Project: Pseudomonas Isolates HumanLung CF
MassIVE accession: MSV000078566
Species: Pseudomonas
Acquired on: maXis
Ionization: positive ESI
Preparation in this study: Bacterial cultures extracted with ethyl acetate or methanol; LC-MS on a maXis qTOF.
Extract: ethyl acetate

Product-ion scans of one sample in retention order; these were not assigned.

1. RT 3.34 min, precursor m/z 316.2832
mz,intensity
316.283,100
287.210,18
184.077,17
247.994,16
198.146,15
191.008,13
300.170,12
313.292,12
299.987,12
46.006,11
134.069,11
134.090,11
231.091,11
272.122,10
130.127,10
130.077,10
272.083,10
154.988,10
240.232,10
314.208,9

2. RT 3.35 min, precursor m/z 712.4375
mz,intensity
409.163,100
410.168,43
412.176,15
408.814,9
413.170,9
402.889,8
143.057,8
425.141,8
438.187,8
421.037,7
613.830,7
709.465,7
418.053,7
709.149,7
369.311,7
579.115,7
409.337,7
310.271,7
430.062,7
710.824,7
233.055,6
308.252,6
423.177,6
366.014,6
526.813,6
708.805,6
437.195,5

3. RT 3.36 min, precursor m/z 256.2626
mz,intensity
256.263,100
243.121,10
105.074,9
227.109,9
226.262,8
168.931,8
99.901,8
171.047,8
100.970,8
155.005,8
249.107,8
252.194,8
162.047,7
235.103,7
237.224,7
253.083,7
203.145,7
233.137,7
215.099,7
173.948,7
177.162,7
254.246,7
219.142,7
231.079,7
172.114,7
239.151,7
182.998,6
213.244,6

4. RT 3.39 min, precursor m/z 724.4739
mz,intensity
437.192,100
438.196,47
419.237,21
310.269,9
439.203,9
281.260,7
610.807,7
689.805,7
405.201,7
373.094,7
437.787,7
326.268,6
301.222,6
685.886,6
329.986,6
339.253,6
249.145,6
310.355,6
370.317,6
296.328,6
306.292,6
424.905,6
440.195,6
634.157,6
643.218,6
177.117,5
425.134,5
588.064,5

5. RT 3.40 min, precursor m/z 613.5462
mz,intensity
326.265,100
310.270,74
144.061,29
281.231,24
327.270,22
282.236,13
311.277,13
234.219,12
143.062,9
186.012,9
291.332,9
266.932,8
475.292,8
61.945,8
330.167,8
131.144,7
305.287,7
203.131,7
249.786,7
312.277,7
409.148,7
144.025,7
234.180,7
306.295,7
482.979,7
300.187,7
309.220,7
459.476,7

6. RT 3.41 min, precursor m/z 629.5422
mz,intensity
326.267,100
327.270,33
144.063,18
281.231,14
282.240,12
328.272,9
98.096,4
234.229,4

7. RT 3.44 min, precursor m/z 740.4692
mz,intensity
437.190,100
438.201,56
326.266,15
313.204,8
669.329,7
281.231,7
333.229,7
258.989,7
669.509,7
435.359,7
395.246,6
425.006,6
144.065,6
282.228,6
348.896,6
275.054,6
324.193,6
726.666,5
135.002,5
363.871,5
438.341,5
453.191,5
603.531,5
327.276,5
354.302,4

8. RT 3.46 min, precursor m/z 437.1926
mz,intensity
437.194,100
435.216,19
262.981,7
423.076,7
322.855,6
332.068,6
296.873,6
267.192,6
415.275,5
225.081,5
279.045,5
150.124,5
303.124,5
169.047,5
208.980,5
237.961,5
307.226,5
209.980,5
273.104,5
371.232,5
274.708,5
335.766,5
232.970,5
380.307,5
435.177,5
304.078,4
350.950,4
355.010,4

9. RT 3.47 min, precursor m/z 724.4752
mz,intensity
437.193,100
608.150,14
438.193,14
419.237,14
310.272,13
102.848,9
144.071,7
439.194,7
468.175,7
203.929,7
217.091,7
242.138,7
643.213,7
133.085,7
309.266,7
326.266,7
397.302,7
411.178,7
497.161,7
511.009,7
337.149,6
281.238,6
309.192,6
418.786,6
572.041,6
647.322,6
303.117,6
392.246,6

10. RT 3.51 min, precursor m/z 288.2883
mz,intensity
288.290,100
268.263,81
286.274,58
273.214,8
144.099,7
100.079,7
269.267,7
286.173,7
236.088,5
270.277,5
106.088,4
160.140,4
249.229,4
248.145,4
99.062,4
189.072,4
90.895,4
118.086,4
269.134,4
124.109,4
201.089,4
245.981,4
262.742,4
191.948,3
263.759,3
124.029,3
131.098,3
244.259,3

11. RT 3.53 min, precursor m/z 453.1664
mz,intensity
453.167,100
179.972,4
162.848,4
435.393,4
306.989,4
333.153,4
451.333,3
409.176,3
415.061,3
450.763,3
260.955,3
341.974,3
450.252,3
383.110,3
401.110,3
355.025,3
430.500,3
219.104,3
96.089,3
427.269,3
266.029,3
293.101,3
451.211,3
197.925,3
288.182,3
439.275,3
209.032,3
276.863,3

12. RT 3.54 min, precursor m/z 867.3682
mz,intensity
453.168,100
454.170,38
455.170,12
456.166,6

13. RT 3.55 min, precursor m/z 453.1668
mz,intensity
453.167,100
140.836,6
189.041,5
249.194,5
292.348,5
443.719,5
201.081,5
307.006,5
450.276,5
197.933,4
308.053,4
359.244,4
400.361,4
309.983,4
314.272,4
375.959,4
379.024,4
252.716,4
247.171,4
414.161,4
406.259,4
431.007,4
441.701,4
312.258,4
394.254,4
323.223,4
329.246,4
413.266,4

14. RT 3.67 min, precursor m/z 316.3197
mz,intensity
316.321,100
314.303,14
314.209,8
126.978,6
188.959,6
241.093,6
299.157,6
312.683,6
121.102,5
178.210,5
197.768,5
273.131,5
314.240,5
214.918,5
236.084,5
274.128,5
314.046,5
282.122,5
257.081,5
261.132,4
273.174,4
295.192,4
297.254,4
228.013,4
131.844,4
106.088,4
202.808,4
148.161,4

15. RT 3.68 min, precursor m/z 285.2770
mz,intensity
285.279,100
133.087,73
113.051,69
140.004,69
210.006,69
119.087,59
91.054,57
164.847,56
169.053,56
268.198,56
100.075,54
193.987,54
191.058,53
269.271,53
106.082,52
187.061,52
191.179,52
268.172,52
127.081,51
197.897,50
154.006,49
225.048,49
227.086,49
248.032,49
125.093,48
135.011,48
268.256,48
216.069,47

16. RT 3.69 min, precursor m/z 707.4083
mz,intensity
437.194,100
438.192,21
439.201,11
268.961,5
290.192,5
293.142,4
289.295,4
293.210,4
364.137,4
163.081,4
704.484,4

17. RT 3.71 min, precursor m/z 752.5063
mz,intensity
437.193,100
438.194,38
337.235,12
439.199,7
338.239,5

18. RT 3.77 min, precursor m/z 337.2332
mz,intensity
337.235,100
293.896,8
224.948,8
313.198,7
335.337,7
279.246,7
248.102,6
293.848,6
149.074,6
233.074,6
199.064,6
274.139,6
135.000,6
207.018,6
318.105,6
234.132,5
335.180,5
165.098,5
295.204,5
204.994,5
299.933,5
193.154,5
334.332,5
140.959,5
229.112,5
323.350,5

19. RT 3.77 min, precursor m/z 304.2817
mz,intensity
304.286,100
256.262,16
118.089,9
258.263,9
216.067,8
166.954,8
268.972,8
148.947,8
256.157,8
288.231,8
122.078,7
168.952,7
201.079,7
260.208,7
284.997,7
171.989,7
100.077,7
149.096,7
232.003,7
245.052,7
135.111,7
209.764,6
257.274,6
260.247,6
144.889,6
286.113,6
161.091,6

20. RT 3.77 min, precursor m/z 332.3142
mz,intensity
332.314,100
330.297,12
122.079,11
284.292,8
115.070,8
191.177,7
251.107,7
286.919,7
136.056,6
118.084,6
266.897,6
97.982,6
264.954,6
232.155,6

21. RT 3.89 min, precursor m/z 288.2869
mz,intensity
286.271,100
273.214,88
242.250,80
160.133,57
286.181,49
169.057,35
116.001,33
183.229,29
140.116,27
159.064,27
227.901,27
286.302,26
127.167,26
189.076,26
224.245,24
142.115,24
156.947,24
231.204,24
248.156,24
286.040,23
173.966,23
249.188,22
269.267,22
143.981,22
227.255,22
243.266,22
268.261,22
286.148,22

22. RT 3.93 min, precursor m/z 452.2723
mz,intensity
311.256,100
312.261,21
121.100,11
188.988,10
155.004,9
291.956,8
151.146,7
311.838,7
280.265,7
348.981,7
348.843,7
309.272,7
209.797,7
239.950,7
139.046,6
313.267,6
435.284,6
262.029,6
341.242,6
135.114,6
198.050,6
405.188,6
98.984,6
406.940,6
434.251,6
136.931,5
361.320,5
439.183,5

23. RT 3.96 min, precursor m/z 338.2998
mz,intensity
338.304,100
331.708,7
335.346,6
226.150,6
177.142,5
178.198,5
220.267,5
295.246,5
156.837,5
160.882,5
147.935,5
294.979,5
207.790,4
258.879,4
270.826,4
296.923,4
185.924,4

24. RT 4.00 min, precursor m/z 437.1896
mz,intensity
437.196,100
299.256,13
357.345,5
357.251,5
304.115,4
377.847,4
219.135,4
345.163,4
362.800,4
374.975,4
314.334,4
381.172,4
421.930,4
433.273,4
292.919,3
418.032,3
251.855,3
264.790,3
335.196,3
430.325,3
273.090,3
327.144,3
410.972,3
377.197,3

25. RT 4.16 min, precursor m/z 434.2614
mz,intensity
416.216,100
119.086,99
338.874,65
221.148,64
345.159,64
135.077,58
375.900,58
415.206,53
238.913,52
210.001,51
226.093,51
136.084,49
317.879,48
376.710,48
366.055,47
165.132,42
386.200,41
221.036,40

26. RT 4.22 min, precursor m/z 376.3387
mz,intensity
376.343,100
284.295,11
328.319,9
285.294,2
286.154,2
358.332,2
192.989,2
354.971,1
261.990,1
210.780,1
221.805,1
308.984,1
132.103,1
148.940,1
163.986,1
255.289,1
364.070,1
215.135,1
331.773,1
166.102,1
287.067,1
300.951,1
131.984,1
196.044,1
276.927,1
284.088,1
169.219,1
174.125,1

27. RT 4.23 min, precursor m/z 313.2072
mz,intensity
296.292,100
313.207,66
270.281,54
298.305,33
214.949,31
228.769,30
273.297,28
285.166,28
260.205,27
279.183,27
246.116,26
310.746,26
311.163,26
221.103,25
102.102,24
142.060,24
297.295,24
102.986,23
161.096,23
191.094,23
311.255,22
146.956,21
243.085,21
311.223,21
219.096,20
298.915,20

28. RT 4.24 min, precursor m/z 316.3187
mz,intensity
316.321,100
314.306,32
296.294,8
272.291,3
270.274,2
283.207,2
306.719,2
194.018,2
125.100,2
276.901,2
294.234,2
225.118,2
275.915,2
298.305,2
308.065,2
262.099,2
263.990,2
306.834,1
130.887,1
143.032,1
221.086,1
311.291,1
248.093,1
280.029,1
297.292,1
106.088,1
205.205,1
256.270,1

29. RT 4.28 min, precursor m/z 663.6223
mz,intensity
332.318,100
333.321,32
284.297,14
373.135,9
309.260,8
607.786,8
305.688,8
314.319,8
347.209,7
341.939,7
518.832,7
135.007,7
345.132,7
536.090,7
521.486,7
166.862,7
437.192,7
574.912,7
277.056,6
472.886,6
597.237,6
658.296,6
242.004,6
541.165,6
320.893,6
603.883,6
257.922,6
352.281,6

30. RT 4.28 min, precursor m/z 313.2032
mz,intensity
296.295,100
195.081,80
247.905,75
161.101,69
290.302,65
270.318,63
257.999,61
176.018,59
137.061,58
95.908,56
253.138,55
270.284,55
252.873,54
311.177,54
311.269,52
313.203,52
109.103,51
254.292,51
311.227,51
251.158,44

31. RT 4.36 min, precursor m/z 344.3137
mz,intensity
344.316,100
292.132,9
318.914,9
127.976,8
203.016,8
298.309,8
327.196,7
182.859,7
238.755,7
102.089,7
142.955,7
201.081,7
295.043,7
342.100,7
322.402,7
323.296,7
215.094,7
319.145,6
118.992,6
177.107,6
233.189,6
206.029,6
275.237,6
286.033,6
301.137,6
111.118,6
326.876,6
342.233,6

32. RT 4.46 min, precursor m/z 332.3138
mz,intensity
332.316,100
330.301,41
284.295,10
122.083,3
271.159,2
208.056,2
267.102,2
255.289,2
278.774,2

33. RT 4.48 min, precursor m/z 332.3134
mz,intensity
332.316,100
330.300,60
284.295,8
285.299,4
116.071,4
264.980,3
314.845,3
188.113,3
294.340,3
273.179,3
273.204,3
267.896,3
313.290,3
118.082,3
239.253,3
270.079,3
122.083,3
228.197,3
313.681,3
229.769,2
304.683,2

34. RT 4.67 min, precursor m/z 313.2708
mz,intensity
251.155,100
311.212,90
125.096,67
161.094,60
296.296,59
221.903,58
276.206,58
279.136,58
295.957,57
215.962,56
97.102,53
183.069,53
208.105,52
224.176,52
223.947,51
233.904,51
294.750,51
153.972,50
245.053,50
273.952,49
154.907,48
175.145,48
275.033,48
285.024,48
296.930,47
204.044,45
237.883,45
251.183,45

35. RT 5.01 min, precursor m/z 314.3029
mz,intensity
314.305,100
100.074,17
305.788,11
144.145,10
290.054,10
177.009,10
257.921,10
280.137,10
222.071,10
312.698,10
271.162,9
194.917,9
296.339,9
311.770,9
106.087,9
164.934,9
107.037,9
271.939,9
312.280,9
97.988,8
169.900,8
189.127,8
134.998,8
136.932,8
156.891,8
174.905,8
245.080,8
295.186,8

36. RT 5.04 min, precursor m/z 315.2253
mz,intensity
315.225,100
296.300,7
296.343,7
292.227,6
206.935,6
261.136,6
279.232,6
135.021,6
313.213,6
193.226,5
259.127,5
287.893,5
168.002,5
304.190,5
215.053,5
91.108,5
98.983,5
249.218,5
271.162,5
214.039,5
235.978,5
254.945,4
298.182,4

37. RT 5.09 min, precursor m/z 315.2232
mz,intensity
315.225,100
313.210,20
313.244,15
268.302,14
302.305,10
96.001,10
149.137,9
312.304,9
281.999,8
305.127,8
219.163,8
291.241,8
146.866,7
257.184,7
232.904,7
235.007,7
239.026,7
209.949,7
254.022,7
273.148,7
272.208,7
313.170,7
313.321,6
219.841,6
296.296,6
115.936,6
313.364,6
313.131,6

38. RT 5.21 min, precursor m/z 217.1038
mz,intensity
217.104,100
194.989,6
189.979,6
130.966,5
165.003,5
115.013,5
131.000,5
146.071,5
107.965,5
172.974,5
187.110,5
97.992,5
193.976,5
215.132,5
184.010,5
83.986,4
180.101,4
198.971,4
215.094,3

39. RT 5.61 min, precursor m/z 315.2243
mz,intensity
315.226,100
313.211,7
202.039,6
214.915,6
135.116,6
233.971,5
296.325,5
289.919,5
283.120,5
172.115,5
198.116,5
300.185,5
50.906,4
290.105,4
156.897,4
139.170,4
185.026,4
249.005,4
198.907,4
262.144,4
270.275,4
313.326,4
313.357,4
149.062,4
256.951,4
257.191,4
313.175,4
313.254,4

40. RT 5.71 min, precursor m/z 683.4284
mz,intensity
683.433,100
413.264,7
379.007,6
520.278,6
542.805,5
454.817,5
628.258,5
680.482,5
563.685,5
585.918,5
456.860,4
290.251,4
597.344,4
681.295,4
557.299,4
679.474,4
567.784,4
258.142,4
536.860,4
202.991,4
353.028,4
548.097,4
603.311,4
133.086,4
239.146,4
432.796,4
547.464,4
655.874,4

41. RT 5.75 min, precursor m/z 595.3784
mz,intensity
595.380,100
570.750,8
592.480,7
321.189,6
404.762,6
552.961,6
564.913,6
243.126,6
294.913,6
535.509,6
215.117,5
383.942,5
500.372,5
510.274,5
308.246,5
378.286,5
463.826,5
368.961,5
385.249,5
423.008,5
496.436,5
509.269,5
557.260,5
588.690,5
318.201,5
494.527,4
573.162,4

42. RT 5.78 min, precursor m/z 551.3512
mz,intensity
551.353,100
465.245,12
544.743,8
425.204,8
468.754,8
157.847,8
508.975,8
357.144,7
313.202,7
549.387,7
365.917,6
171.069,6
199.097,6
246.106,6
346.797,6
383.034,6
549.499,6
404.670,6
443.398,6
256.266,6
179.144,6
311.184,6
216.097,6
271.159,6
301.140,6
507.285,6
412.306,5
469.060,5

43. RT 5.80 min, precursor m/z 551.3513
mz,intensity
551.354,100
416.831,6
412.209,6
490.967,6
530.492,6
529.956,6
549.317,6
465.545,5
519.025,5
532.993,5
127.034,5
544.775,5
416.039,5
548.364,5
548.329,5
186.077,5
264.157,5
495.390,5
336.901,4
508.970,4
199.094,4
240.239,4
327.185,4
432.315,4
470.232,4
507.033,4
509.622,4
297.337,4

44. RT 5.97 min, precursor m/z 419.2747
mz,intensity
419.276,100
417.151,6
371.245,6
293.132,6
344.252,5
341.265,5
365.859,5
78.066,5
294.121,5
185.893,5
259.114,5
339.206,5
270.979,5
286.867,5
311.011,5
121.089,4
388.230,4
150.030,4
389.120,4
403.857,4
290.183,4
295.196,4
335.027,4
338.042,4
221.061,4
383.766,4
416.250,4
288.997,4

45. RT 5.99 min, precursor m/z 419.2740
mz,intensity
419.277,100
276.916,4
368.952,4
236.130,4
383.017,3
402.367,3
333.041,3
176.977,3
231.164,3
335.919,3
194.888,3
333.169,3
333.284,3
393.859,3
417.358,3
216.895,3
237.027,3
293.135,3
326.976,3
401.896,3
288.142,3
395.262,3
417.249,3
271.765,3
326.858,3
366.166,3
378.940,3
391.289,3

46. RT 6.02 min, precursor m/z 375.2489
mz,intensity
375.251,100
319.994,9
243.112,8
362.741,7
265.118,7
210.918,7
180.004,7
300.870,6
309.252,6
373.179,6
373.244,6
317.983,6
373.272,6
149.129,6
319.293,6
231.275,6
371.912,6
258.938,6
143.879,5
210.854,5
372.245,5
333.139,5
353.965,5

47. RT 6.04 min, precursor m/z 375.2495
mz,intensity
375.250,100
373.157,10
312.873,10
272.963,9
309.917,9
342.320,9
373.271,9
206.986,9
347.063,8
161.895,8
373.194,7
285.050,7
169.913,7
265.111,7
292.920,7
373.263,7
247.021,7
296.891,7
373.234,7
373.360,6
186.925,6
257.091,6
372.722,6
190.901,6
333.055,6
304.967,6
315.186,6

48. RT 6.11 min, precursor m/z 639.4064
mz,intensity
639.407,100
175.142,5
288.923,4
427.192,4
172.098,4
636.461,4
363.162,4
609.590,4
487.538,4
484.840,3
519.900,3
578.810,3
530.877,3
555.400,3
619.448,3
636.169,3
226.960,3
511.451,3
594.258,3
597.823,3
292.951,3
383.921,3
407.737,3
582.151,3
623.596,3
231.158,3
419.231,3
637.460,3

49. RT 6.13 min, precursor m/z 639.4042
mz,intensity
639.409,100
636.454,5
619.420,5
618.440,5
411.260,5
577.121,5
513.320,5
601.892,4
553.292,4
385.229,4
422.827,4
550.996,4
451.803,4
548.962,3
391.809,3
421.074,3
444.873,3
424.240,3
292.233,3
349.027,3
389.960,3
257.142,3
594.869,3
595.345,3
637.455,3
332.181,3
393.864,3
446.070,3

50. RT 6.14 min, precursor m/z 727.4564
mz,intensity
727.459,100
335.136,7
347.994,7
655.398,7
684.175,7
331.217,7
591.545,7
645.442,7
659.300,6
641.339,6
401.191,6
303.212,6
375.258,6
487.749,6
480.164,6
639.300,6
332.225,6
120.968,5
703.366,5
419.170,5
448.178,5
723.503,5
724.533,4

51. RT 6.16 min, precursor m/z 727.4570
mz,intensity
727.461,100
591.400,8
295.292,7
338.027,7
589.253,7
375.262,7
339.899,7
271.152,7
683.004,7
581.110,6
311.988,6
254.990,6
593.240,6
435.149,6
680.002,6
331.234,6
688.705,6
585.497,5
618.811,5
260.211,5
657.947,5
723.500,4
